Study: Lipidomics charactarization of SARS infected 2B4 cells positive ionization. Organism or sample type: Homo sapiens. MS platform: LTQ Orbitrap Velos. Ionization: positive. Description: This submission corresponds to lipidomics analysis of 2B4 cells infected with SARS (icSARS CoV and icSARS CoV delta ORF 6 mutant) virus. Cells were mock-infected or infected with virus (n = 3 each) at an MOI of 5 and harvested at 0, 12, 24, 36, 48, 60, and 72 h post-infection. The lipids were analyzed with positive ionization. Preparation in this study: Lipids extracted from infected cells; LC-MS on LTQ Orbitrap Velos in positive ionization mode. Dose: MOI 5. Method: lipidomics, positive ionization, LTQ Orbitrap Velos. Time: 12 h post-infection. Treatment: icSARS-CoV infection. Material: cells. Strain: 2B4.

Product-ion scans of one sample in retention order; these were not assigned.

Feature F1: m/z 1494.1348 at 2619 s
VS, over 60%: [760.5886 734.5909]
M, 5 to 25%: [774.5954 748.7020 1435.0990 917.6520]
W, up to 5%: [943.7150 733.9727 761.5654]

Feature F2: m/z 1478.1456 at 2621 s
VS, over 60%: [719.5824 718.5867 761.6203 760.6168]
M, 5 to 25%: [745.6190 744.6034 775.6974 733.6094 774.6770 735.5717 732.6387 944.7787 1420.2415 734.5626 943.8833 762.6901 692.5298]
W, up to 5%: [787.6710 902.7180 693.6315 786.6826 758.7408 717.6426 901.6282]

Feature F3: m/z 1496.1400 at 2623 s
VS, over 60%: [761.6362 735.6150]
S, 25 to 60%: [762.6226 760.6246 736.6302 734.6115]
M, 5 to 25%: [775.6753 1437.1780 749.7178 750.6278 776.6528 774.7065 944.6965 748.6421]
W, up to 5%: [945.6978 918.6462 919.7399 917.7321]

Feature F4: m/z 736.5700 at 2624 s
VS, over 60%: [184.0721]
S, 25 to 60%: [185.0757]
M, 5 to 25%: [186.0764]
W, up to 5%: [124.9989]

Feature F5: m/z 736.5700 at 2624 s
VS, over 60%: [184.0394]
S, 25 to 60%: [185.0450]
M, 5 to 25%: [186.0322]
W, up to 5%: [378.3287]

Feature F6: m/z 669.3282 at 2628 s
VS, over 60%: [652.2555 295.3010]
S, 25 to 60%: [339.9917]
M, 5 to 25%: [277.3111]

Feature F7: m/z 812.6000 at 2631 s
VS, over 60%: [184.0200]
S, 25 to 60%: [627.5747]
M, 5 to 25%: [185.0128 186.0149]
W, up to 5%: [752.6670 753.6284]

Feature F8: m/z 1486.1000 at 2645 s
VS, over 60%: [718.7065 768.6233]
S, 25 to 60%: [706.6565]
M, 5 to 25%: [780.5846 758.8177 951.8680 743.1857 700.6841 1427.2955 762.4373 1442.0988 1173.0243 900.9768 732.8073 498.2527 693.3164]

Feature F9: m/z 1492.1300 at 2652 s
VS, over 60%: [732.5957 760.6082]
M, 5 to 25%: [774.6953 706.6121 786.6866 746.6094 943.6620 758.6021 734.6014 1433.2084 761.6124 915.7616]
W, up to 5%: [731.6396 944.6971 730.6979 787.6860 800.7103 969.7026 762.5613 733.6168]

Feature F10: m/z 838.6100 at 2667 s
VS, over 60%: [184.0290]
M, 5 to 25%: [185.0179 653.5717 186.0169]

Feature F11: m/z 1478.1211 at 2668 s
VS, over 60%: [718.6208 760.6226]
M, 5 to 25%: [744.6976 732.6177 774.7566 943.7662 1419.2113 734.7389 761.6832 692.6824]
W, up to 5%: [717.6389 746.7229 786.7285 901.6543 716.7265 762.6531 719.5339 748.6888]

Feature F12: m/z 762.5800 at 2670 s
VS, over 60%: [184.0142]
S, 25 to 60%: [185.0076]
M, 5 to 25%: [378.2455 185.9995 385.2498]
W, up to 5%: [744.6349]

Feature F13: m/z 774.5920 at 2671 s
VS, over 60%: [184.0445]
S, 25 to 60%: [390.2721]
M, 5 to 25%: [385.2797 731.5437 756.6067]
W, up to 5%: [198.0520 633.5941 650.5677 185.0268 730.5628]

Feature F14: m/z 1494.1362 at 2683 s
VS, over 60%: [760.6294 734.6220]
M, 5 to 25%: [774.6364 748.7081 761.6696 733.6792 1435.2437 943.7552 917.7471]
W, up to 5%: [762.6723 732.5874]

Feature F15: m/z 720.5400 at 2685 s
VS, over 60%: [579.5403]
M, 5 to 25%: [184.0192 578.5801 577.5662]
W, up to 5%: [580.1692 184.9899]

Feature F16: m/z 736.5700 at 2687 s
VS, over 60%: [184.0237]
S, 25 to 60%: [185.0030]
M, 5 to 25%: [185.9902]
W, up to 5%: [378.2396]

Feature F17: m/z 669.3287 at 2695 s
VS, over 60%: [652.2777 295.2900]
S, 25 to 60%: [339.9872]
M, 5 to 25%: [277.2650]
W, up to 5%: [650.5414]

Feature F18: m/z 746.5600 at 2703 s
VS, over 60%: [605.5758]
S, 25 to 60%: [184.0380]
M, 5 to 25%: [604.6336 603.6105]
W, up to 5%: [703.5143 606.3452]

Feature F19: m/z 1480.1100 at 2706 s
VS, over 60%: [720.6367 760.6370 719.6046]
S, 25 to 60%: [761.6432 762.6089 718.5930 734.7382 746.6688 732.7288 748.6364]
M, 5 to 25%: [774.6151 706.7118 733.6726 1421.1285 775.6309 745.7410 776.7620 693.6389 943.7913 945.7759 788.7253 944.8873 903.7947 735.7142 692.7354 902.8345]
W, up to 5%: [787.7997 901.7655 694.6896 747.6958 744.5964 749.6470 957.9279 929.9056 721.6887 705.6118]

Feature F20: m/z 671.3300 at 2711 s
VS, over 60%: [654.3211]
S, 25 to 60%: [295.2502]
M, 5 to 25%: [297.2632 653.6290 296.3333 342.0702 341.0320 339.9859]
W, up to 5%: [615.5175]

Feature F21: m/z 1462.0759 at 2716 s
VS, over 60%: [718.6914 603.6912 744.7001 692.6957 770.7378 758.6014 732.7394]
S, 25 to 60%: [760.6536 885.6265 884.6837 577.5837 746.7177 730.7504 706.7067 704.7334]
M, 5 to 25%: [953.7990 942.9447 720.6384 864.7828 772.7819 717.6002 578.7646 769.6992 703.5361 771.7798 941.3112 678.4690 944.8566 702.5869 716.7777 705.6463 701.6927 859.6890 942.1338 773.7153 676.3835]

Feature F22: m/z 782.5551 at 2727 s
VS, over 60%: [723.5599 184.0376]
M, 5 to 25%: [599.5576 641.5859]
W, up to 5%: [184.8156 627.5951]

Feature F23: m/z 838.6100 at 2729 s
VS, over 60%: [184.0312]
S, 25 to 60%: [653.5975]
M, 5 to 25%: [185.0200]
W, up to 5%: [186.0382]

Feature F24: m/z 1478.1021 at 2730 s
VS, over 60%: [718.6115 760.6437]
M, 5 to 25%: [732.6356 692.6645 774.6394 786.6648 744.6595 943.7501 761.6160 1419.2032 734.7494 717.6506 719.3175]
W, up to 5%: [762.6602 901.7261 746.6443 800.7184 969.7832 759.8058 758.7618 720.6766 845.7805]

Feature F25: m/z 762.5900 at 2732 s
VS, over 60%: [184.0491]
S, 25 to 60%: [185.0510]
M, 5 to 25%: [186.0403 378.2745]
W, up to 5%: [385.3221]

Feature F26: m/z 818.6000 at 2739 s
VS, over 60%: [184.0193]
S, 25 to 60%: [677.5851]
M, 5 to 25%: [633.6186 759.5298 550.3373]
W, up to 5%: [758.6238 760.5139]

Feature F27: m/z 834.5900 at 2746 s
VS, over 60%: [184.0049]
M, 5 to 25%: [775.5463 774.5504 649.5409]
W, up to 5%: [651.5891 776.5955 650.6061]

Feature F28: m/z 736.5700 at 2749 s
VS, over 60%: [184.0721]
S, 25 to 60%: [185.0756]
M, 5 to 25%: [186.0764]
W, up to 5%: [124.9988]

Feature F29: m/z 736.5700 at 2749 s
VS, over 60%: [184.0396]
S, 25 to 60%: [185.0383]
M, 5 to 25%: [186.0269 378.2911]
W, up to 5%: [718.6128 376.2789 693.6111]

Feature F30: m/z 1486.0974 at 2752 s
VS, over 60%: [768.8521 718.6169]
S, 25 to 60%: [692.5685 783.7522]
M, 5 to 25%: [760.4995 769.6908 719.6785 892.6689 770.7950 1469.0144 716.6683 1427.0897 875.6757 885.9883 720.7307 577.5259 737.7949 809.4596 706.7130 726.6367 899.8096 794.8407 876.7781 725.7603 732.7526 795.9865 764.7643 1288.9272 627.7269 758.7592 792.6727 936.8727 803.9141]
W, up to 5%: [704.6821 744.5360 678.0897]

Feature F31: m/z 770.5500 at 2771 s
VS, over 60%: [629.5602]
M, 5 to 25%: [628.6506 184.0330 627.6345]
W, up to 5%: [630.4318]

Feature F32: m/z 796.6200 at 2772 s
VS, over 60%: [655.5918 184.0360]
M, 5 to 25%: [654.6215 737.5451 653.5969 185.0102]
W, up to 5%: [656.2972]

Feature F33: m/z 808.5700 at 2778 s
VS, over 60%: [184.0419]
S, 25 to 60%: [749.5568]
M, 5 to 25%: [625.5620 653.5933]
W, up to 5%: [185.0410 667.5981 748.7724]

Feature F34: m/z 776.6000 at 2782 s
VS, over 60%: [184.0026]
S, 25 to 60%: [390.2467]
M, 5 to 25%: [184.9948 387.2600 758.5738 392.2659 185.9990 635.5502]
W, up to 5%: [418.2707 385.2580 591.5714 364.2524 391.2567]

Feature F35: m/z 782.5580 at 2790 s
VS, over 60%: [723.5101 184.0320 627.5638]
M, 5 to 25%: [599.5430 641.5721]

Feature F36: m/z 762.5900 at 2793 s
VS, over 60%: [183.9976]
S, 25 to 60%: [184.9881]
M, 5 to 25%: [186.0069]
W, up to 5%: [378.2792]

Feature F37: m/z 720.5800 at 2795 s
VS, over 60%: [184.0000]
M, 5 to 25%: [579.5343 184.9822 186.0132]
W, up to 5%: [578.5865 480.3909 479.3392 280.2410]

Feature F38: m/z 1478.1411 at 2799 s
VS, over 60%: [760.6051 718.6045]
S, 25 to 60%: [744.6078]
M, 5 to 25%: [734.6095 774.6128 732.6326 943.6851 1419.2211]
W, up to 5%: [901.6714 758.6926 733.7540 746.6816 761.5593 719.6799 745.6779 748.7293]

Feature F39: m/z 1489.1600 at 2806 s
VS, over 60%: [745.6246 744.6036]
M, 5 to 25%: [759.6387 758.6231 771.6248 770.6289 928.6309 718.6716 719.5570 1430.2394]
W, up to 5%: [927.7512]

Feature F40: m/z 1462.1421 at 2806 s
VS, over 60%: [744.6155 718.5865]
M, 5 to 25%: [758.6302 732.6039 927.7773 901.7216 1403.1047]
